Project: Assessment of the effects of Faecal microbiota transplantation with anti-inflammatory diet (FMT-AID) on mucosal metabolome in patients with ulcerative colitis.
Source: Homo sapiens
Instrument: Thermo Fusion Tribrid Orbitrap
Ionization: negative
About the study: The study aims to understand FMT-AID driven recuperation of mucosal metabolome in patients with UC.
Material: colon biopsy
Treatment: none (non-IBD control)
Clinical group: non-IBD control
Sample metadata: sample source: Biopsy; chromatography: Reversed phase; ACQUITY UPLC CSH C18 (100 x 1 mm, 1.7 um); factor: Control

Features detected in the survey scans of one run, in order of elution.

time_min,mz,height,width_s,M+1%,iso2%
7.41,152.9784,3.9e4,304,-,-
7.41,208.0616,3.0e4,11,-,-
7.41,321.0951,2.7e4,9,-,-
7.41,203.0925,2.3e4,12,-,-
7.41,277.1559,2.2e4,11,-,-
7.41,436.1728,1.7e4,11,-,-
7.41,391.1989,1.4e4,7,-,-
7.41,506.1896,1.0e4,9,-,-
7.41,237.0617,6.6e3,76,-,-
7.41,85.0293,6.4e3,18,-,-
7.41,421.8836,5.3e3,11,-,-
7.44,90.9938,4.9e4,60,-,-
7.44,91.0137,3.6e4,12,-,-
7.44,112.9720,9.5e3,94,-,-
7.44,116.9142,8.5e3,151,-,-
7.44,174.9301,6.9e3,71,-,-
7.44,667.0928,6.2e3,9,-,-
7.44,450.0804,5.9e3,20,-,-
7.44,371.0986,5.4e3,9,-,-
7.47,192.0666,2.3e4,12,-,-
7.47,280.9384,2.2e4,133,-,-
7.47,463.2200,1.5e4,7,-,-
7.47,112.9873,1.5e4,39,-,-
7.47,116.9293,1.4e4,9,-,-
7.47,171.9469,9.9e3,76,-,-
7.47,314.0236,8.2e3,55,-,-
7.47,68.9955,7.8e3,27,-,-
7.47,330.9209,7.6e3,80,-,-
7.47,458.8619,7.3e3,39,-,-
7.47,100.9258,6.6e3,60,-,-
7.47,146.9829,5.6e3,36,-,-
7.47,170.0822,5.3e3,12,-,-
7.50,527.2150,2.7e4,7,-,-
7.50,319.0590,1.8e4,9,-,-
7.50,413.2772,1.6e4,9,-,-
7.50,259.9338,1.1e4,290,-,-
7.50,357.2145,1.0e4,20,-,-
7.50,279.0811,1.0e4,7,-,-
7.50,174.9604,9.0e3,12,-,-
7.50,132.9483,7.2e3,21,-,-
7.50,213.0770,6.1e3,21,-,-
7.50,351.9047,6.0e3,14,-,-
7.53,473.2256,4.0e4,7,-,-
7.53,211.9181,1.1e4,218,-,-
7.53,164.0716,5.1e3,18,-,-
7.56,319.0956,4.8e4,14,20,-
7.56,300.1930,2.8e4,11,-,-
7.56,330.2037,2.2e4,11,-,-
7.56,346.1145,1.5e4,12,-,-
7.56,340.2243,1.3e4,7,-,-
7.56,271.9295,9.9e3,202,-,-
7.56,373.1506,9.4e3,11,-,-
7.56,257.1032,9.2e3,11,-,-
7.56,437.8486,5.6e3,12,-,-
7.56,131.9513,4.6e3,16,-,-
7.59,209.0456,5.1e4,9,-,-
7.59,247.1188,3.8e4,9,-,-
7.59,224.0565,3.1e4,9,-,-
7.59,256.0287,2.9e4,89,-,-
7.59,525.2357,2.4e4,11,-,-
7.59,314.2087,2.4e4,16,-,-
7.59,233.0432,1.6e4,9,-,-
7.59,196.9850,1.5e4,23,-,-
7.59,141.0556,1.2e4,423,-,-
7.59,147.0450,1.1e4,11,-,-
7.59,180.0666,9.4e3,185,-,-
7.59,84.9905,6.4e3,37,-,-
7.62,230.9559,6.5e4,265,-,-
7.62,320.9534,8.0e3,32,-,-
7.62,207.9676,6.4e3,41,-,-
7.62,127.0035,5.5e3,11,-,-
7.65,204.0666,5.9e4,9,-,-
7.65,345.1557,2.6e4,11,-,-
7.65,359.1251,2.0e4,7,-,-
7.65,89.0337,1.2e4,91,-,-
7.65,112.9882,9.4e3,12,-,-
7.65,199.0013,8.2e3,112,-,-
7.65,183.1026,5.6e3,9,-,-
7.65,365.1285,5.3e3,20,-,-
7.68,283.1189,7.0e4,16,18,-
7.68,781.3473,2.2e4,7,-,-
7.68,182.9886,2.1e4,66,-,-
7.68,515.2713,1.3e4,7,-,-
7.68,555.3152,1.2e4,7,-,-
7.68,224.9993,6.9e3,30,-,-
7.68,257.0070,6.9e3,48,-,-
7.68,232.9319,5.5e3,16,-,-
7.71,348.1931,7.1e4,9,17,-
7.71,707.3265,3.4e4,7,-,-
7.71,324.5293,1.3e4,133,-,-
7.71,139.0035,7.7e3,112,-,-
7.71,520.1327,7.5e3,36,-,-
7.71,519.6409,7.2e3,23,-,-
7.74,247.0824,8.0e4,12,14,-
7.74,157.0505,4.3e4,20,-,-
7.74,251.0538,3.6e4,7,-,-
7.74,139.0763,2.4e4,9,-,-
7.74,674.3527,2.4e4,7,-,-
7.74,358.1985,1.6e4,14,-,-
7.74,135.0450,1.6e4,135,-,-
7.74,255.1352,1.3e4,12,-,-
7.74,315.0701,1.1e4,9,-,-
7.74,153.0556,6.1e3,27,-,-
7.74,142.9961,5.4e3,20,-,-
7.77,144.0454,4.9e4,18,-,-
7.77,322.1145,3.4e4,194,-,-
7.77,342.2399,2.1e4,11,-,-
7.77,710.3524,2.1e4,7,-,-
7.77,228.9941,1.1e4,46,-,-
7.77,371.2303,9.8e3,11,-,-
7.77,130.9287,8.9e3,9,-,-
7.77,372.2143,8.4e3,7,-,-
7.77,391.1989,7.3e3,7,-,-
7.77,134.9216,6.8e3,27,-,-
7.77,178.0509,5.6e3,32,-,-
7.80,195.0639,9.4e4,9,-,-
7.80,189.0768,2.6e4,12,-,-
7.80,270.0960,2.4e4,9,-,-
7.80,263.0515,2.1e4,7,-,-
7.80,111.0814,1.9e4,7,-,-
7.80,181.0142,9.1e3,73,-,-
7.83,138.0195,7.6e4,11,-,-
7.83,91.0046,6.0e4,59,-,-
7.83,90.9938,4.5e4,37,-,-
7.83,449.2044,3.3e4,7,-,-
7.83,442.2674,2.1e4,7,-,-
7.83,608.3141,1.4e4,7,-,-
7.83,427.2564,1.3e4,7,-,-
7.83,196.0251,1.2e4,14,-,-
7.83,323.0287,6.8e3,11,-,-
7.83,205.1081,6.5e3,11,-,-
7.83,541.1479,6.4e3,21,-,-
7.83,174.9302,5.9e3,21,-,-
7.86,971.4525,9.0e4,7,50,-
7.86,591.1965,2.2e4,7,-,-
7.86,157.0869,2.1e4,55,-,-
7.86,245.1032,1.1e4,34,-,-
7.86,192.9935,8.6e3,87,-,-
7.86,155.0349,8.2e3,28,-,-
7.89,173.5396,1.1e4,12,-,-
7.89,301.1294,1.1e4,11,-,-
7.89,202.9609,9.4e3,110,-,-
7.89,259.0102,8.3e3,34,-,-
7.89,393.1095,7.5e3,16,-,-
7.89,497.3349,6.9e3,12,-,-
7.89,285.0982,6.4e3,18,-,-
7.89,181.0870,6.0e3,14,-,-
7.92,910.4900,5.6e4,7,44,-
7.92,205.0718,2.0e4,114,-,-
7.92,294.9539,1.7e4,123,-,-
7.92,503.2549,1.6e4,7,-,-
7.92,203.0925,8.3e3,12,-,-
7.92,174.9601,7.4e3,14,-,-
7.92,130.9468,6.5e3,34,-,-
7.92,255.2331,6.0e3,12,-,-
7.92,109.0293,5.4e3,12,-,-
7.92,91.0990,5.2e3,12,-,-
7.95,91.0133,4.0e4,20,-,-
7.95,263.1138,2.0e4,12,-,-
7.95,271.0677,1.7e4,7,-,-
7.95,275.1039,1.5e4,9,-,-
7.95,696.2672,8.2e3,7,-,-
7.95,413.2772,7.5e3,9,-,-
7.95,85.0293,7.0e3,18,-,-
7.95,203.0866,6.0e3,30,-,-
7.98,274.1121,3.6e4,9,-,-
7.98,349.9068,1.2e4,106,-,-
7.98,304.0804,1.1e4,9,-,-
7.98,184.9503,8.5e3,96,-,-
7.98,247.0647,6.7e3,16,-,-
7.98,100.9221,6.5e3,12,-,-
7.98,90.9082,5.9e3,18,-,-
8.01,515.2837,6.3e4,7,-,-
8.01,127.0763,5.3e4,16,-,-
8.01,239.0538,2.5e4,12,-,-
8.01,145.0505,2.0e4,91,-,-
8.01,175.0975,2.0e4,28,-,-
8.01,679.3767,1.8e4,7,-,-
8.01,88.0119,6.3e3,32,-,-
8.04,168.0302,3.3e4,18,-,-
8.04,364.1252,3.2e4,179,-,-
8.04,696.3665,2.4e4,7,-,-
8.04,540.6461,1.4e4,105,-,-
8.04,229.1082,1.2e4,28,-,-
8.04,455.0977,9.5e3,64,-,-
8.04,174.9604,7.9e3,36,-,-
8.04,102.9377,6.2e3,11,-,-
8.06,227.0926,6.9e4,12,-,-
8.06,151.0399,4.5e4,96,-,-
8.06,332.2809,3.1e4,7,-,-
8.06,269.1033,2.1e4,16,-,-
8.06,254.9391,1.6e4,110,-,-
8.06,233.0573,1.5e4,103,-,-
8.06,177.0556,1.3e4,23,-,-
8.06,520.1327,1.2e4,35,-,-
8.06,251.0309,1.1e4,64,-,-
8.06,172.9579,8.4e3,130,-,-
8.06,127.0035,6.2e3,21,-,-
8.06,115.0035,4.8e3,16,-,-
8.09,91.0132,4.7e4,11,-,-
8.09,163.0400,4.1e4,121,-,-
8.09,385.1619,2.7e4,7,-,-
8.09,237.0770,1.6e4,12,-,-
8.09,130.0589,1.3e4,460,-,-
8.09,167.0349,9.5e3,151,-,-
8.09,255.0876,9.2e3,12,-,-
8.09,257.1032,6.4e3,18,-,-
8.12,217.1082,3.7e4,11,-,-
8.12,723.4025,2.9e4,7,-,-
8.12,468.2465,1.4e4,9,-,-
8.12,112.9872,1.4e4,25,-,-
8.12,100.9350,1.0e4,59,-,-
8.15,360.1302,6.8e4,9,18,-
8.15,387.1663,4.3e4,9,-,-
8.15,303.1387,2.4e4,9,-,-
8.15,784.4194,1.4e4,7,-,-
8.15,200.0928,1.4e4,208,-,-
8.15,374.1757,1.2e4,7,-,-
8.15,396.0515,1.1e4,7,-,-
8.15,199.0014,6.8e3,20,-,-
8.15,181.0506,5.9e3,9,-,-
8.18,767.4289,4.8e4,7,-,-
8.18,381.1161,2.1e4,9,-,-
8.18,317.1243,1.1e4,7,-,-
8.18,385.1508,9.7e3,7,-,-
8.18,104.9288,5.6e3,18,-,-
8.18,246.9366,5.6e3,25,-,-
8.21,715.4003,2.6e4,7,-,-
8.21,202.0907,2.4e4,7,-,-
8.21,373.1407,1.6e4,9,-,-
8.21,265.0720,9.6e3,11,-,-
8.21,203.1289,8.6e3,11,-,-
8.21,163.0611,7.2e3,21,-,-
8.21,270.9710,5.7e3,27,-,-
8.24,811.4552,7.9e4,7,-,-
8.24,286.1121,3.1e4,7,-,-
8.24,528.2678,1.7e4,7,-,-
8.24,203.4988,1.3e4,112,-,-
8.24,151.0763,1.2e4,7,-,-
8.24,130.9469,7.5e3,20,-,-
8.24,232.9352,6.5e3,16,-,-
8.24,85.0293,6.4e3,7,-,-
8.24,207.0147,6.1e3,14,-,-
8.24,122.9754,5.8e3,28,-,-
8.27,199.0070,1.5e4,201,-,-
8.27,341.1244,1.1e4,25,-,-
8.27,183.0047,1.1e4,21,-,-
8.27,252.9036,7.4e3,21,-,-
8.30,855.4815,8.2e4,7,-,-
8.30,189.1132,3.6e4,14,-,-
8.30,166.9985,2.2e4,114,-,-
8.30,207.0299,2.2e4,20,-,-
8.30,376.1339,2.2e4,7,-,-
8.30,317.1145,2.0e4,18,-,-
8.30,313.1294,1.5e4,7,-,-
8.30,319.1301,1.3e4,12,-,-
8.30,203.9949,7.3e3,16,-,-
8.33,587.2880,8.0e4,7,33,-
8.33,197.0819,3.4e4,14,-,-
8.33,359.1350,2.8e4,7,-,-
8.33,589.3042,2.7e4,7,-,-
8.33,231.1239,2.6e4,12,-,-
8.33,167.1077,1.0e4,18,-,-
8.36,899.5078,8.9e4,7,44,-
8.36,337.1230,2.5e4,7,-,-
8.36,150.0018,1.5e4,11,-,-
8.36,432.1812,1.2e4,12,-,-
8.36,153.0920,1.1e4,21,-,-
8.36,599.2866,7.7e3,9,-,-
8.39,943.5340,7.8e4,7,51,-
8.39,571.2649,7.6e4,7,-,-
8.39,91.0132,4.1e4,25,-,-
8.39,277.0672,3.5e4,7,-,-
8.39,237.1133,2.5e4,12,-,-
8.39,125.0970,2.3e4,7,-,-
8.39,191.0350,1.4e4,7,-,-
8.39,365.1819,1.3e4,12,-,-
8.39,464.8788,5.9e3,14,-,-
8.42,355.1037,3.1e4,16,-,-
8.42,266.0362,2.9e4,82,-,-
8.42,130.9277,1.0e4,32,-,-
8.42,225.0769,7.9e3,9,-,-
8.42,99.0450,6.8e3,25,-,-
8.42,118.9924,6.4e3,14,-,-
8.42,187.0612,6.3e3,46,-,-
8.45,171.1026,9.0e4,11,-,-
8.45,987.5603,8.4e4,7,48,-
8.45,267.0440,3.9e4,91,34,-
8.45,452.1500,3.2e4,11,-,-
8.45,243.1239,3.1e4,12,-,-
8.45,90.9932,3.1e4,20,-,-
8.45,381.1071,2.2e4,7,-,-
8.45,213.0746,1.8e4,14,-,-
8.45,295.1190,1.3e4,16,-,-
8.45,315.1275,1.2e4,46,-,-
8.45,259.0102,9.8e3,23,-,-
8.45,116.9426,9.2e3,92,-,-
8.45,115.9346,7.2e3,39,-,-
8.45,130.9609,7.1e3,39,-,-
8.45,100.9448,7.0e3,43,-,-
8.45,174.9821,6.5e3,12,-,-
8.48,146.9232,4.9e4,64,-,-
8.48,187.0070,4.3e4,57,-,-
8.48,211.0976,3.4e4,12,-,-
8.48,814.3849,2.4e4,7,-,-
8.48,289.1295,1.6e4,11,-,-
8.48,375.1663,1.4e4,12,-,-
8.48,255.0878,1.1e4,9,-,-
8.48,259.1189,8.9e3,46,-,-
8.48,331.1301,7.9e3,11,-,-
8.48,181.0506,6.6e3,20,-,-
8.48,127.0035,6.1e3,18,-,-
8.51,772.3377,4.4e4,12,32,-
8.51,243.0334,2.5e4,96,-,-
8.51,631.3136,2.4e4,7,-,-
8.51,254.0544,1.1e4,69,-,-
8.51,100.9352,8.3e3,12,-,-
8.51,130.9835,6.2e3,21,-,-
8.54,941.4460,7.9e4,7,50,-
8.54,162.0560,1.2e4,9,-,-
8.54,243.0431,8.7e3,7,-,-
8.54,165.9790,7.2e3,9,-,-
8.54,249.9640,6.3e3,34,-,-
8.57,316.9481,6.5e4,190,-,-
8.57,202.9970,6.5e4,96,-,-
8.57,185.0819,3.4e4,82,-,-
8.57,275.1502,1.8e4,11,-,-
8.57,267.1240,1.5e4,11,-,-
8.57,317.1508,1.3e4,16,-,-
8.57,258.0205,1.2e4,94,-,-
8.57,205.0870,8.8e3,76,-,-
8.57,324.8824,7.6e3,80,-,-
8.57,257.0069,5.2e3,11,-,-
8.60,214.1449,7.7e4,7,-,-
8.60,199.0976,5.2e4,14,-,-
8.60,171.0121,3.1e4,91,-,-
8.60,360.2394,3.0e4,12,-,-
8.60,231.0515,3.0e4,83,-,-
8.60,246.0750,2.9e4,78,-,-
8.60,716.3630,1.8e4,7,-,-
8.60,322.8869,1.7e4,192,-,-
8.60,255.1240,1.5e4,50,-,-
8.60,130.9288,1.4e4,36,-,-
8.60,253.9188,1.3e4,140,-,-
8.60,112.9720,9.5e3,52,-,-
8.60,246.0624,8.8e3,71,-,-
8.60,266.5379,8.8e3,60,-,-
8.60,114.0559,7.8e3,53,-,-
8.60,207.9676,7.7e3,62,-,-
8.60,156.9964,7.1e3,14,-,-
8.63,378.9186,7.0e4,217,-,-
8.63,140.9859,6.4e4,179,-,-
8.63,172.9913,6.3e4,89,-,-
8.63,173.1183,3.9e4,11,-,-
8.63,328.9039,2.9e4,78,-,-
8.63,155.0713,1.7e4,44,-,-
8.63,218.0823,1.6e4,9,-,-
8.63,452.9230,1.4e4,62,-,-
8.63,260.9023,1.4e4,105,-,-
8.63,273.1346,1.3e4,30,-,-
8.63,394.8911,1.1e4,55,-,-
8.63,458.8618,1.1e4,62,-,-
8.63,271.1189,7.1e3,21,-,-
8.63,245.1032,6.7e3,12,-,-
8.66,446.9061,3.0e4,186,-,-
8.66,185.0383,2.3e4,76,-,-
8.66,198.9316,2.2e4,103,-,-
8.66,182.0751,1.5e4,394,-,-
8.66,300.9023,1.3e4,210,-,-
8.66,180.8996,1.1e4,71,-,-
8.66,248.0725,8.5e3,64,-,-
8.66,134.9217,7.8e3,60,-,-
8.66,100.9221,7.8e3,23,-,-
8.66,319.1665,7.4e3,9,-,-
8.66,246.9366,7.4e3,23,-,-
8.66,200.9863,6.9e3,112,-,-
8.66,174.9299,6.8e3,25,-,-
8.66,292.9869,6.2e3,18,-,-
8.69,152.0352,4.6e4,27,-,-
8.69,132.9424,3.3e4,103,-,-
8.69,258.9160,2.7e4,50,-,-
8.69,283.1189,2.2e4,9,-,-
8.69,148.9187,2.2e4,207,-,-
8.69,241.1084,2.0e4,12,-,-
8.69,189.1132,1.9e4,20,-,-
8.69,266.0180,1.7e4,89,-,-
8.69,173.5384,1.5e4,78,-,-
8.69,213.9638,1.4e4,52,-,-
8.69,390.8745,1.3e4,154,-,-
8.69,301.1196,1.1e4,7,-,-
8.69,330.8994,1.0e4,142,-,-
8.69,134.0610,9.9e3,12,-,-
8.69,251.1290,7.9e3,14,-,-
8.69,116.9309,7.9e3,48,-,-
8.69,115.9066,7.1e3,36,-,-
8.69,388.8740,6.7e3,27,-,-
8.69,582.8811,6.0e3,23,-,-
8.72,146.9232,5.2e4,69,-,-
8.72,178.0509,4.3e4,16,-,-
8.72,91.0015,3.8e4,9,-,-
